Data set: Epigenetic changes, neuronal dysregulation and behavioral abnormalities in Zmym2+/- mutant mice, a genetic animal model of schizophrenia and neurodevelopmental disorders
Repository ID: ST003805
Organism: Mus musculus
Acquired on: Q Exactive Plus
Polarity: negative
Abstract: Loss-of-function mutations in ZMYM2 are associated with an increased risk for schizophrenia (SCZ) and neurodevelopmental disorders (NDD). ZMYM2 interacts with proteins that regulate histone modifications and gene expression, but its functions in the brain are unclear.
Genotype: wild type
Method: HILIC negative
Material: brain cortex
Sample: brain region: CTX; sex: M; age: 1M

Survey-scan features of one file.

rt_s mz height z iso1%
755 78.959 2.2e5 - -
756 122.976 3.8e5 - -
756 628.749 2.2e5 - -
756 312.899 2.1e5 1 24
756 552.766 1.8e5 - -
758 89.024 1.3e6 - -
758 122.976 3.5e5 - -
759 78.959 2.2e5 - -
759 172.966 1.8e5 - -
760 172.950 2.1e5 - -
760 73.029 2.0e5 - -
760 76.970 1.4e6 - -
760 96.970 2.1e5 - -
761 89.024 1.3e6 - -
762 73.030 1.8e5 - -
762 94.981 1.6e6 - -
762 122.976 4.0e5 - -
762 172.951 2.0e5 - -
763 73.030 1.7e5 - -
763 76.970 1.7e6 - -
763 140.987 3.2e5 - -
763 78.959 2.3e5 - -
763 73.030 2.0e5 - -
764 156.944 1.5e6 - -
764 172.966 2.7e5 - -
764 432.833 1.7e5 - -
765 122.976 3.9e5 - -
765 96.970 2.1e5 - -
766 73.030 2.0e5 - -
766 172.951 2.0e5 - -
767 172.968 1.5e5 - -
767 73.030 1.8e5 - -
767 122.976 3.8e5 - -
767 172.951 2.3e5 - -
767 154.955 1.6e5 - -
767 76.970 1.7e6 - -
767 96.970 2.0e5 - -
768 311.902 2.9e5 - -
768 136.937 3.9e5 - -
769 122.976 3.6e5 - -
